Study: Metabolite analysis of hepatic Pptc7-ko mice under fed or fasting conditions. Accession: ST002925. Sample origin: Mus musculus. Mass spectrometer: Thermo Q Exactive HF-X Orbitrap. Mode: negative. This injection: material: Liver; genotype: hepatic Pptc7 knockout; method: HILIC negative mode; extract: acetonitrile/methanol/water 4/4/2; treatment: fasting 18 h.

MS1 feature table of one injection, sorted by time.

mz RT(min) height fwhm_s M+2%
293.8907 11.77 1.2e6 8 -
430.8351 11.77 1.2e6 5 -
484.0482 11.77 9.8e5 4 -
554.1227 11.77 8.3e5 4 -
236.9526 11.78 1.2e6 4 -
200.0557 11.78 1.1e6 4 -
286.9116 11.78 1.0e6 4 -
315.9269 11.78 8.3e5 4 -
500.0222 11.78 6.9e5 4 -
294.8879 11.78 6.4e5 8 -
391.9079 11.79 2.2e6 4 12
314.9297 11.79 1.3e6 4 -
91.0290 11.79 1.1e6 22 -
237.9499 11.79 8.9e5 4 -
233.9237 11.80 3.6e6 11 9
292.9456 11.80 3.6e6 10 -
234.9208 11.80 2.4e6 7 -
234.9753 11.80 7.7e5 9 -
428.0260 11.80 5.4e6 3 -
333.0282 11.80 5.2e6 5 -
487.0996 11.80 4.1e6 3 -
667.0641 11.80 3.0e6 3 49
547.1209 11.80 2.9e6 3 21
585.0768 11.80 1.5e6 3 15
174.9533 11.81 4.2e6 7 -
742.0681 11.81 3.3e6 4 5
334.0257 11.81 2.5e6 4 -
633.1264 11.81 1.8e6 5 11
620.0198 11.81 1.4e6 4 -
705.0203 11.81 1.2e6 4 45
155.9460 11.81 8.6e5 11 -
96.9749 11.81 7.9e5 5 -
156.9433 11.81 6.0e5 10 -
780.0238 11.82 8.7e5 4 -
306.0655 11.84 4.8e6 4 -
316.0592 11.84 3.2e6 4 -
233.9775 11.84 9.2e5 11 -
272.0885 11.84 7.0e5 4 -
671.0842 11.84 6.7e5 5 -
411.0288 11.84 6.4e5 2 -
709.0403 11.84 6.2e5 3 24
687.0561 11.85 3.8e6 3 25
335.0371 11.85 2.6e6 3 -
325.0445 11.85 2.4e6 3 -
725.0121 11.85 1.9e6 3 34
344.0221 11.85 1.4e6 3 -
156.9551 11.85 1.2e6 4 -
124.0063 11.86 2.5e6 8 -
88.0393 11.86 1.5e6 21 -
157.1153 11.86 1.1e6 3 -
116.0243 11.88 1.7e6 16 -
292.9235 11.88 1.3e6 13 -
85.0032 11.88 8.5e5 11 -
134.0462 11.90 2.2e6 8 -
384.9988 11.91 3.4e6 4 15
156.9532 11.91 2.7e6 3 -
482.9758 11.91 1.8e6 5 26
580.9529 11.92 6.8e5 5 -
289.1150 11.93 4.2e6 4 -
327.0708 11.93 3.2e6 4 -
157.0272 11.93 2.8e6 3 -
428.8560 11.93 1.9e6 9 26
365.0265 11.93 1.5e6 4 17
463.0038 11.93 1.2e6 3 -
406.8674 11.93 1.2e6 12 -
156.5076 11.93 7.4e5 6 -
157.4744 11.93 7.3e5 7 -
504.8445 11.93 7.1e5 9 -
187.0008 11.93 7.0e5 9 -
252.0387 11.93 6.1e5 9 -
157.0924 11.94 1.1e6 6 -
564.8656 11.94 1.0e6 11 32
390.9004 11.94 9.2e5 10 -
526.8329 11.94 8.3e5 9 -
355.9189 11.94 8.2e5 7 -
602.8216 11.94 7.2e5 7 -
330.9558 11.94 6.6e5 18 -
436.9059 11.94 6.0e5 7 -
144.9726 11.94 5.7e5 12 -
139.9745 11.95 2.6e6 7 -
646.8755 11.96 4.5e6 6 -
330.8792 11.96 2.1e6 12 -
466.8885 11.96 1.6e6 12 -
408.9110 11.96 1.4e6 9 -
310.9341 11.96 1.2e6 10 -
506.8878 11.96 9.3e5 8 -
132.9454 11.96 8.9e5 13 -
686.8110 11.96 6.3e5 7 -
744.8528 11.97 1.2e6 6 -
355.9457 11.97 1.0e6 7 -
746.8517 11.97 6.4e5 5 -
588.8339 11.98 5.5e5 7 -
451.9249 11.99 3.4e6 7 -
648.8753 11.99 1.8e6 6 -
338.9289 11.99 8.0e5 7 -
356.9397 11.99 7.2e5 8 -
308.8905 11.99 5.9e5 12 -
158.9933 12.00 5.4e6 12 -
532.9246 12.00 3.3e6 9 33
159.9913 12.00 2.3e6 12 -
630.9016 12.00 1.4e6 7 46
368.9113 12.00 1.4e6 14 -
454.9175 12.00 9.1e5 7 -
453.8962 12.00 7.4e5 6 -
157.5755 12.00 6.2e5 8 -
157.0275 12.03 2.3e6 4 -
112.0505 12.03 1.6e6 15 -
428.8774 12.03 5.6e5 15 -
614.9275 12.04 6.4e5 8 -
327.0960 12.05 2.9e6 4 -
365.0516 12.05 1.7e6 3 19
463.0292 12.05 8.4e5 3 -
157.0943 12.05 5.7e5 5 -
349.0778 12.05 9.1e5 4 -
311.1221 12.06 5.6e5 5 -
162.9389 12.07 3.0e6 6 -
516.9504 12.07 1.6e6 9 25
392.9371 12.07 5.6e5 8 -
390.8930 12.08 5.6e5 6 -
314.9053 12.09 8.4e5 6 -
322.9938 12.11 1.2e6 8 -
140.9290 12.11 9.6e5 3 -
598.9533 12.11 8.1e5 6 -
278.9860 12.11 8.0e5 9 -
396.9082 12.11 6.4e5 6 -
500.9768 12.12 2.3e6 8 16
582.9798 12.13 1.1e6 7 22
374.9189 12.13 7.3e5 11 -
485.0026 12.14 4.5e6 7 8
360.9890 12.14 1.0e6 8 -
298.9313 12.14 8.9e5 10 -
664.9826 12.14 5.9e5 6 -
178.9718 12.15 3.8e6 14 -
567.0057 12.15 1.8e6 7 11
260.9754 12.15 9.8e5 9 -
649.0091 12.15 7.7e5 6 -
456.9223 12.15 6.0e5 9 -
140.6054 12.16 7.6e5 8 -
141.4283 12.16 7.5e5 10 -
222.8036 12.16 6.7e5 8 -
633.0352 12.16 6.3e5 5 -
551.0320 12.16 2.0e6 6 -
99.0053 12.16 1.9e6 13 -
181.0085 12.16 1.5e6 9 -
263.0121 12.16 1.3e6 8 -
358.9450 12.16 1.0e6 8 -
276.9423 12.16 8.4e5 10 -
209.0036 12.16 7.9e5 8 -
225.9939 12.16 7.8e5 8 -
380.9342 12.16 6.4e5 8 -
427.0178 12.16 6.1e5 6 -
291.0071 12.16 6.1e5 6 -
345.0151 12.17 1.2e6 6 -
116.9713 12.17 1.1e6 11 -
88.0393 12.17 1.1e6 6 -
78.9579 12.18 2.4e6 3 -
282.9573 12.19 1.2e6 8 -
127.9955 12.19 6.9e5 11 -
364.9600 12.19 5.8e5 6 -
141.5144 12.20 7.0e5 8 -
254.9607 12.21 3.5e6 556 -
141.0479 12.21 3.0e6 6 -
122.0212 12.21 9.3e5 12 -
299.0057 12.23 5.5e5 16 -
78.9579 12.25 2.8e6 21 -
116.0706 12.25 5.6e5 132 -
148.9692 12.27 7.1e5 52 -
76.9689 12.33 5.9e5 6 -
387.1171 12.36 2.5e6 5 -
330.9014 12.38 9.2e5 83 19
133.0132 12.40 1.2e6 9 -
426.0218 12.40 5.6e5 67 -
120.0373 12.41 9.9e5 12 -
221.0596 12.43 4.2e6 6 5
202.9382 12.43 1.8e6 13 -
337.0007 12.43 1.2e6 7 -
204.9356 12.43 8.0e5 11 -
243.0417 12.43 7.0e5 6 -
274.1406 12.44 1.1e6 5 -
154.8757 12.46 1.5e6 15 -
172.8098 12.46 1.3e6 38 -
124.0062 12.46 1.1e6 5 -
155.1242 12.46 9.5e5 37 -
173.1024 12.46 8.4e5 30 -
232.6939 12.46 5.5e5 26 -
174.9464 12.47 2.7e6 123 -
146.8495 12.47 8.3e5 26 -
141.1266 12.47 6.8e5 7 -
275.0681 12.48 2.0e6 4 5
291.0420 12.48 7.1e5 5 -
84.9501 12.54 9.3e5 20 -
218.1391 12.55 1.5e6 6 -
74.0236 12.55 1.2e6 4 -
141.0463 12.57 5.9e5 16 -
84.9501 12.58 1.0e6 5 -
74.0236 12.60 1.1e6 12 -
140.9851 12.62 1.0e6 2 -
96.9749 12.63 1.1e6 160 -
103.0390 12.63 9.4e5 10 -
112.0506 12.64 9.3e5 52 -
